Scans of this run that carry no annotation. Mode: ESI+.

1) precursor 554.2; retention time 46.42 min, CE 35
{"x": [371.0,536.4,518.9,311.4,518.1,535.5,534.5,199.2,354.9,479.4,223.1,503.3,340.7,508.3,185.2,417.5,495.5],
 "ab": [100.00,43.77,14.44,12.56,12.13,9.91,4.91,4.84,4.82,2.84,2.61,2.49,2.44,2.30,2.26,2.25,2.10]}

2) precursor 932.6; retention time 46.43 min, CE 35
{"x": [592.5,915.3,573.6,591.8,574.5,313.4,708.2,916.6,623.6,314.5,887.5,754.3,750.8,691.2,480.2,566.8,637.6,736.6,660.7,318.3,601.9,901.7,594.0,663.2,869.7,677.4,874.9,293.3,917.9,817.2,803.5,626.0,607.3,792.5,746.5,268.0],
 "ab": [100.00,67.33,60.06,46.31,43.12,40.04,26.25,22.96,19.89,15.19,13.83,13.65,12.54,11.44,11.40,10.72,8.73,8.64,8.35,7.77,7.37,7.34,7.10,6.79,6.52,6.42,6.16,6.13,6.13,5.49,5.11,5.10,4.46,3.57,3.23,3.07]}

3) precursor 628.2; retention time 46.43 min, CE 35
{"x": [371.1,355.0,444.9,223.1,592.3,609.5,610.4,593.0,207.1,267.1,429.0,567.3,191.1,375.3,281.1,240.8,297.0,225.1,568.3,208.9],
 "ab": [100.00,45.68,39.33,25.51,25.02,21.66,21.15,20.02,19.38,9.61,8.31,5.07,4.62,3.76,3.14,2.95,2.94,2.64,2.48,2.18]}

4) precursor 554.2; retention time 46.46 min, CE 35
{"x": [371.0,536.3,535.4,518.8,311.4,537.2,507.8,355.0,199.3,473.3,424.6,220.3,297.0,491.4],
 "ab": [100.00,48.19,32.89,28.78,13.24,8.25,7.87,7.56,3.91,3.82,2.99,2.77,2.76,2.10]}

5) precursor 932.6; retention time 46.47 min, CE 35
{"x": [592.3,591.3,574.3,335.2,914.4,313.3,655.4,753.6,573.1,852.4,653.6,336.4,261.3,897.2,700.4,895.6,326.3,701.7,347.2,608.3,736.1,887.5,742.6,750.9,851.1,872.3,735.4,631.4,677.3,699.5,915.0,449.3,410.5,638.9,695.8,480.0],
 "ab": [100.00,42.72,36.21,31.76,30.30,29.81,29.10,23.66,23.54,19.45,16.46,15.91,14.56,14.51,14.44,13.64,13.55,13.04,11.91,11.32,11.01,10.64,10.41,9.50,8.18,8.06,7.45,7.39,7.38,5.36,5.19,4.96,4.89,4.83,4.68,4.37]}

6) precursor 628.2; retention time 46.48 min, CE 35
{"x": [371.0,355.2,592.6,444.9,223.1,609.4,610.5,207.2,564.2,267.2,428.8,191.0,582.0,375.3,587.2,566.6,297.1,281.2,392.5,240.3,285.0,388.9,582.6],
 "ab": [100.00,52.49,36.74,32.50,24.87,21.50,19.31,14.06,6.37,6.02,4.71,4.52,3.44,3.36,3.06,2.68,2.57,2.53,2.21,2.10,2.09,2.09,2.07]}

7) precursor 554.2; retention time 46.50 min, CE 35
{"x": [371.1,536.3,535.4,518.8,311.4,365.3,380.6,519.7,199.2,331.1,425.8,490.1,327.2,279.3,491.5,355.1,512.1,314.9,223.1,179.2,381.4],
 "ab": [100.00,44.56,27.10,24.21,10.41,4.01,3.93,3.17,3.07,3.01,2.80,2.80,2.68,2.68,2.53,2.47,2.35,2.34,2.21,2.20,2.11]}

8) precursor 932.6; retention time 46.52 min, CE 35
{"x": [592.4,573.6,591.5,574.5,696.9,335.3,887.8,785.4,655.5,313.3,786.3,314.2,318.2,503.5,525.1,477.1,914.6,514.4,915.5,493.6,678.9,866.1,670.7,865.5,422.7,729.1,363.8,297.2,690.0,889.7,302.5,857.7,449.4,457.5,892.6,654.3],
 "ab": [100.00,73.63,63.77,60.25,47.00,46.41,41.43,31.25,30.74,27.05,26.07,25.32,20.90,18.18,16.49,16.27,15.78,15.36,15.01,13.84,13.81,13.12,12.83,12.55,12.50,12.35,12.33,11.90,11.49,9.53,9.44,9.22,9.21,8.91,8.59,8.50]}

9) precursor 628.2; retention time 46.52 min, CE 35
{"x": [370.9,355.1,445.1,223.1,592.9,610.4,609.4,592.1,207.1,429.1,267.1,297.0,388.7,191.0,280.9,485.0,576.7,535.4,444.4,240.6,568.4,375.4,419.0,307.6,599.5,600.5],
 "ab": [100.00,42.72,28.78,28.66,23.67,18.32,16.52,13.15,10.26,7.44,5.54,5.14,4.94,4.00,3.12,2.96,2.92,2.85,2.83,2.62,2.49,2.41,2.33,2.10,2.08,2.01]}

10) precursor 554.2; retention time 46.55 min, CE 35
{"x": [371.1,536.4,535.6,518.7,534.9,355.1,537.1,531.6,508.8,442.4,361.4,465.0],
 "ab": [100.00,41.85,36.01,23.89,5.94,4.43,4.39,3.01,2.55,2.33,2.21,2.05]}

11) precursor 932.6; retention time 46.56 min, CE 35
{"x": [592.2,591.3,590.7,684.5,915.7,335.4,336.5,592.8,573.4,717.4,496.3,574.7,772.7,771.6,901.4,914.8,654.6,314.3,313.4,735.4,881.9,789.7,800.3,807.7,792.7,495.0,500.5,676.1,619.0,815.7,312.7,887.7,779.6,723.0,811.4,660.4],
 "ab": [100.00,79.98,58.74,46.14,42.07,41.50,35.03,33.06,29.83,26.56,23.96,23.30,21.89,20.39,19.48,17.27,16.83,15.82,15.27,15.27,14.99,14.82,13.92,13.09,12.93,12.82,12.10,11.71,11.44,10.16,9.77,9.58,9.32,8.92,8.37,7.87]}

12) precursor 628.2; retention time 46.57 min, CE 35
{"x": [371.0,355.1,592.7,445.0,223.1,610.0,207.1,610.6,609.3,582.3,429.1,267.0,567.4,297.0,281.2,388.5,608.5,191.1,591.6,240.8,479.3,285.0],
 "ab": [100.00,33.57,29.03,28.44,27.08,20.35,11.53,11.21,8.94,6.49,6.30,5.77,5.43,4.87,4.41,3.34,3.11,2.63,2.61,2.51,2.41,2.04]}

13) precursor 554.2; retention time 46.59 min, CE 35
{"x": [370.9,536.3,535.6,518.9,355.1,534.9,491.2,518.2,508.3,509.3,439.8,310.4,479.3,283.8,537.2,223.1,505.7,473.4,327.4],
 "ab": [100.00,34.23,30.00,26.66,12.30,11.43,4.85,4.83,3.72,3.32,2.82,2.80,2.79,2.51,2.47,2.34,2.22,2.14,2.10]}

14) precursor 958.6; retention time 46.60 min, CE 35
{"x": [617.6,681.4,599.5,505.2,616.5,662.7,702.9,547.4,620.4,940.5,663.4,519.2,838.5,701.4,841.6,761.5,634.3,797.3,688.6,941.2,873.7,375.3,268.7],
 "ab": [100.00,45.00,28.71,10.10,8.57,8.06,6.96,6.27,5.68,5.59,5.54,5.44,4.85,4.30,3.71,3.71,3.70,3.25,2.75,2.44,2.41,2.31,2.11]}

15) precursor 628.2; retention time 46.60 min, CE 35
{"x": [370.9,355.1,445.0,592.8,223.0,609.6,207.2,610.6,267.1,592.0,428.9,240.2,281.2,388.5,297.0,191.1,209.0,567.0,225.0,393.0,375.4],
 "ab": [100.00,42.11,37.43,36.91,26.03,23.40,16.52,14.20,10.83,8.07,6.39,6.32,4.79,4.53,4.02,3.54,3.03,2.97,2.84,2.75,2.75]}

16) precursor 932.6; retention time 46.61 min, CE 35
{"x": [592.4,591.3,574.2,313.3,335.3,572.5,901.6,873.2,914.9,661.5,915.6,749.8,677.6,336.4,467.1,776.7,314.3,659.6,793.5,501.4,681.3,327.4,858.5,735.5,898.9,427.0,603.3,497.7,329.4,865.7,655.3,514.7,804.9,728.6,640.8,752.2],
 "ab": [100.00,89.31,79.88,55.52,54.15,28.34,22.63,19.65,18.84,17.87,17.59,17.46,17.33,14.58,12.85,12.85,12.83,12.13,11.88,11.24,10.94,10.78,9.05,8.96,8.61,8.41,8.30,8.14,7.81,7.66,7.53,7.18,7.18,7.09,6.62,5.97]}

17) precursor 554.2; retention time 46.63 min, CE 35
{"x": [371.0,536.3,518.7,535.5,491.5,223.1,509.6,537.2,355.1,419.3,357.4,464.9,332.3,440.4,253.2,508.7,261.6,447.2,372.4,533.0,413.5,227.0,279.2,304.8,229.5,350.0,515.7,496.5,473.4,505.4,314.4,412.3,438.5],
 "ab": [100.00,61.82,40.70,28.30,7.24,6.73,5.30,5.18,5.10,4.00,3.27,3.17,3.01,3.00,2.95,2.92,2.81,2.81,2.72,2.62,2.60,2.58,2.58,2.57,2.21,2.17,2.06,2.04,2.04,2.04,2.02,2.01,2.01]}

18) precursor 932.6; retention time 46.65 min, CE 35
{"x": [574.2,592.4,591.4,336.3,897.1,656.4,314.5,915.5,736.4,705.6,870.1,789.5,917.0,739.5,753.3,914.4,681.4,605.2,682.4,735.6,520.1,575.0,873.0,837.6,582.1,873.7,577.5,752.3,825.2,499.6,841.2,421.3,741.6,884.2,887.3,661.1],
 "ab": [100.00,87.16,79.35,48.29,35.99,34.47,31.86,30.69,29.93,29.57,28.10,27.59,26.61,19.91,18.53,17.11,16.58,16.15,15.31,14.81,14.36,13.81,12.74,12.21,11.86,11.80,11.75,11.41,10.55,10.25,10.22,10.14,9.23,9.03,8.88,8.63]}

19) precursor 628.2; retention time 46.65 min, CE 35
{"x": [371.0,592.6,355.1,445.0,223.2,609.7,207.1,610.6,267.0,191.0,429.1,297.0,608.7,388.4,281.1,582.6,568.2,567.4,565.0,389.1,591.3,240.1,307.5,478.6,591.9,375.2,599.6,531.6,572.6,284.9,581.7],
 "ab": [100.00,46.02,42.72,34.55,32.23,29.79,20.61,14.32,10.10,7.43,7.19,7.02,6.39,4.99,4.83,4.68,4.12,3.38,3.34,3.25,2.84,2.77,2.71,2.64,2.37,2.22,2.22,2.13,2.06,2.05,2.01]}

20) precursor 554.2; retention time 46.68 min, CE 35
{"x": [371.0,536.3,518.7,535.4,491.3,355.1,223.2,425.4,365.4,537.4,314.8],
 "ab": [100.00,49.10,20.62,20.45,6.54,3.45,2.33,2.14,2.13,2.11,2.02]}

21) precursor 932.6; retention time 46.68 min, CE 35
{"x": [592.3,573.7,591.2,313.4,574.5,573.0,336.3,335.2,887.1,750.8,496.4,736.6,875.9,871.5,785.6,655.3,895.1,915.0,807.9,735.3,637.7,261.4,404.9,751.6,681.7,454.6,604.5,841.5,636.8,492.4,854.5,889.6,717.1,870.4,314.5,351.3],
 "ab": [100.00,82.71,68.12,59.18,50.98,44.26,41.24,39.65,32.67,32.37,30.08,26.98,21.37,20.54,20.30,19.37,18.05,15.05,13.12,10.77,10.70,10.14,10.08,8.97,8.92,8.74,8.64,8.22,7.54,7.48,7.48,5.88,5.65,5.65,5.45,5.42]}

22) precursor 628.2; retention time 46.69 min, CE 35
{"x": [371.0,592.6,355.1,445.0,223.1,610.2,207.1,267.1,609.4,429.1,240.5,191.0,297.0,281.3,375.3,388.8,611.5,567.5,293.0],
 "ab": [100.00,47.34,42.26,32.30,31.40,21.61,17.82,12.72,10.00,7.56,5.71,4.93,4.83,3.51,3.47,2.79,2.50,2.49,2.28]}

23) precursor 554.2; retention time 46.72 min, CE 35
{"x": [371.1,536.5,518.8,535.6,534.6,370.5,355.1,491.2,508.1,503.2,472.9,509.1,296.8,526.5,298.5,313.5,538.8,314.7,225.3,494.3,381.4,454.7],
 "ab": [100.00,56.10,39.58,31.52,12.51,10.65,7.73,4.47,4.46,4.31,3.83,3.73,3.42,3.07,2.74,2.42,2.41,2.35,2.11,2.10,2.04,2.01]}

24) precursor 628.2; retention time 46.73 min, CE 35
{"x": [370.9,355.2,592.6,223.1,444.9,610.3,207.1,609.3,267.1,191.2,428.9,240.4,370.3,296.9,375.3,565.1,568.5,611.3,225.3,376.4,388.6,519.2,569.5,591.5],
 "ab": [100.00,38.11,36.01,32.67,32.30,28.34,22.83,17.54,12.60,6.43,5.41,5.15,4.21,3.78,3.74,3.27,3.24,2.70,2.68,2.58,2.28,2.18,2.12,2.06]}

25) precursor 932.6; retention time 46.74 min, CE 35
{"x": [591.2,592.2,313.3,335.5,336.3,872.7,637.1,677.6,629.2,574.5,503.5,314.4,915.3,763.5,495.2,823.7,573.6,717.7,324.7,655.3,592.9,572.8,916.6,648.3,796.5,715.6,589.2,753.4,491.3,700.4,714.4,766.6,863.0,750.1,493.6,681.3],
 "ab": [100.00,51.46,34.33,33.64,22.40,21.88,17.94,14.11,12.03,11.46,11.21,10.60,10.40,10.38,9.30,9.23,8.03,7.83,7.60,7.46,7.25,7.23,6.71,6.54,6.32,5.71,5.09,5.05,5.04,4.66,4.28,4.28,4.15,4.14,4.07,4.02]}

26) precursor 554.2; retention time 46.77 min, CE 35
{"x": [371.0,535.9,536.6,518.5,534.8,519.2,355.1,509.0,370.3,455.4,487.5,327.2,223.2,491.5,381.5,383.4,302.0,462.2,191.3,540.3,323.9,509.7,545.4,412.2,483.3,296.0,298.4,405.2,473.1],
 "ab": [100.00,52.54,29.47,28.74,15.94,12.21,11.98,8.08,5.28,5.14,3.89,3.63,3.52,3.39,3.31,3.12,2.99,2.89,2.80,2.64,2.63,2.55,2.51,2.49,2.43,2.40,2.28,2.13,2.07]}

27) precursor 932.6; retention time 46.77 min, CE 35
{"x": [592.3,573.6,591.4,313.4,574.5,653.4,859.4,655.4,886.8,570.3,335.4,621.4,873.3,847.9,793.9,915.4,714.5,497.7,735.5,330.4,709.5,753.2,879.7,317.5,902.6,571.1,599.4,874.6,262.4,550.3,297.4,888.0,623.7,684.0,594.5,852.0],
 "ab": [100.00,96.92,74.90,42.09,27.59,23.08,19.90,19.69,18.15,17.40,16.11,15.49,15.47,15.27,13.20,12.65,12.48,12.37,12.19,11.91,11.57,10.59,10.08,9.92,9.09,8.44,8.20,7.79,7.76,7.75,7.61,7.25,7.10,7.04,6.93,6.81]}

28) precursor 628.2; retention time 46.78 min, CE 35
{"x": [371.0,355.0,444.9,592.7,223.1,610.3,207.2,609.2,267.1,191.0,429.1,297.0,240.7,375.4,225.0,388.9,281.1,564.3,374.2],
 "ab": [100.00,45.43,38.35,35.28,32.32,25.15,16.52,15.09,7.26,6.20,5.73,5.40,3.44,3.30,3.29,3.14,2.66,2.45,2.16]}

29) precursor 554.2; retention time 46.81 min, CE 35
{"x": [371.0,535.8,536.5,518.9,518.0,355.2,491.2,421.4,498.5,408.9,472.8,508.4,311.3,534.1,461.5,197.1,309.2],
 "ab": [100.00,44.17,32.01,17.52,9.97,5.94,3.57,3.03,2.93,2.82,2.64,2.61,2.57,2.36,2.33,2.20,2.01]}

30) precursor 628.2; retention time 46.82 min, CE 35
{"x": [371.0,444.9,355.0,223.1,592.8,610.4,207.0,609.3,592.1,191.0,267.2,297.0,240.9,564.2,281.2,611.2,209.0,225.0,240.3,375.1,341.1,568.5,546.3,388.5,307.4,393.2],
 "ab": [100.00,45.75,45.43,32.79,32.23,23.29,21.04,19.69,14.01,6.98,6.62,4.97,4.68,4.08,4.07,3.90,3.37,3.06,2.94,2.65,2.64,2.63,2.30,2.26,2.09,2.07]}

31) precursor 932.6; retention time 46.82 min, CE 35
{"x": [591.7,590.9,573.4,574.6,592.4,313.2,335.5,914.9,618.7,915.7,653.7,870.7,843.0,771.0,851.8,630.7,735.6,629.0,787.0,457.2,360.5,393.5,887.3,662.5,317.2,819.4,332.3,311.4,577.2,895.7,897.5,874.5,497.8,719.5,601.0,336.7],
 "ab": [100.00,99.22,80.66,79.20,56.10,55.13,41.24,40.19,31.30,30.64,27.91,26.95,24.83,24.13,23.41,22.73,19.24,18.86,18.32,18.16,15.75,14.14,13.45,12.19,11.47,11.15,11.13,10.97,10.57,10.55,9.97,9.77,9.74,9.69,9.42,8.94]}

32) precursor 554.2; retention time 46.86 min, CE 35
{"x": [371.0,536.3,535.5,518.8,355.0,490.8,508.4,473.4,533.0,509.4],
 "ab": [100.00,32.84,30.71,24.98,8.03,5.53,2.94,2.84,2.47,2.07]}

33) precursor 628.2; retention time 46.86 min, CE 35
{"x": [371.0,355.1,445.0,592.5,223.1,609.4,207.1,610.4,267.2,191.1,375.3,429.1,388.5,240.5,281.2,308.5,341.1,297.0,209.2,581.6,535.1,321.5,225.1,547.4],
 "ab": [100.00,43.58,39.75,39.60,33.25,22.92,20.19,11.54,7.42,5.16,4.58,4.44,4.36,3.39,3.15,2.91,2.88,2.77,2.63,2.52,2.48,2.28,2.19,2.05]}

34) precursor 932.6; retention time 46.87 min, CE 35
{"x": [591.4,592.4,574.3,573.2,915.3,336.4,887.1,898.9,313.3,335.3,817.8,598.1,874.2,836.5,588.4,755.5,667.7,311.5,772.4,897.4,560.6,602.6,654.5,856.6,901.9,696.6,805.5,807.6,406.3,497.3,677.3,314.5,637.6,273.4,556.5,440.3],
 "ab": [100.00,48.63,47.97,47.19,41.77,32.37,26.51,22.16,21.30,16.82,16.64,15.61,15.37,14.94,14.84,14.67,13.40,13.21,12.26,12.17,12.09,11.98,11.31,11.17,11.05,10.67,10.24,10.17,9.47,9.42,9.19,9.16,8.87,8.38,8.37,7.95]}

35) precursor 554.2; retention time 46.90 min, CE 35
{"x": [371.0,536.3,518.6,535.7,355.1,534.2,400.6,449.4,507.8,491.3,537.3,509.2],
 "ab": [100.00,33.91,22.63,20.35,5.75,3.28,2.80,2.72,2.67,2.46,2.33,2.15]}

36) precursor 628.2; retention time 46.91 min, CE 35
{"x": [371.1,355.1,444.9,592.8,223.1,609.6,370.5,207.2,610.5,429.0,267.1,592.0,191.1,568.3,375.3,297.1,281.1,240.4,608.4,611.6,388.8,546.6,239.5,565.4,566.7,569.4],
 "ab": [100.00,56.35,52.15,43.85,38.77,30.71,19.92,19.54,15.55,12.12,10.48,10.42,6.67,5.47,3.91,3.67,3.59,3.28,2.77,2.70,2.68,2.65,2.29,2.16,2.12,2.04]}

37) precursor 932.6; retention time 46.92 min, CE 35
{"x": [591.2,592.3,573.5,915.5,335.4,574.7,895.2,336.1,776.3,313.5,597.2,655.3,735.8,736.6,570.4,852.4,769.7,755.4,659.3,636.6,382.0,874.5,324.9,681.3,873.5,911.6,638.6,314.4,665.5,916.5,497.3,637.3,897.6,803.0,290.3,887.0],
 "ab": [100.00,39.48,37.79,32.74,22.40,19.65,16.98,13.54,12.23,11.89,11.63,10.68,10.50,9.92,9.12,8.19,7.72,7.17,6.93,6.90,6.81,6.35,6.32,6.09,5.99,5.98,5.86,5.86,5.64,5.43,5.41,5.40,5.28,4.84,4.68,4.61]}

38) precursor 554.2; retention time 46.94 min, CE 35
{"x": [371.0,535.7,536.5,519.0,355.2,518.2,508.7,491.4,534.6,537.4,505.4,509.5,523.2],
 "ab": [100.00,37.55,26.88,22.79,6.23,5.41,4.51,3.52,3.33,3.31,2.48,2.45,2.31]}

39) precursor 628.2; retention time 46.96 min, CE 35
{"x": [371.0,444.9,355.1,223.1,592.6,610.4,207.2,609.4,191.0,608.6,267.1,281.1,388.7,581.8,240.6,225.1,297.0,375.2,373.1,428.9,285.2,528.9,568.5,564.6,599.4,307.8],
 "ab": [100.00,60.16,54.83,38.65,36.82,25.05,16.52,16.48,9.43,7.38,6.76,6.24,6.05,3.33,3.32,3.24,3.20,3.18,2.93,2.92,2.68,2.35,2.31,2.25,2.17,2.02]}

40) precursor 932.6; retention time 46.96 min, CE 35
{"x": [592.2,573.5,591.0,914.8,336.3,574.6,313.5,335.3,801.2,718.3,905.5,467.5,659.4,655.2,874.4,627.1,851.5,901.2,628.7,708.3,314.4,776.6,915.8,653.3,592.8,711.4,408.3,638.7,685.2,637.2,531.5,865.9,897.9,588.3,433.0,864.9],
 "ab": [100.00,72.75,64.26,56.49,53.37,44.04,43.21,40.01,28.10,27.51,21.37,18.88,18.38,17.93,16.98,15.99,15.39,15.36,15.17,14.94,13.02,11.69,10.91,10.56,8.53,8.01,7.35,7.20,7.17,7.12,6.91,6.46,6.46,6.43,6.04,5.50]}

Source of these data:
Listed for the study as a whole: Physcomitrium patens, blank sample
Instrument: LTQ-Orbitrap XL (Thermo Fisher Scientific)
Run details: tissue: gametophore; organism: Physcomitrium patens; strain: Gransden; treatment: 15N treatment
Title: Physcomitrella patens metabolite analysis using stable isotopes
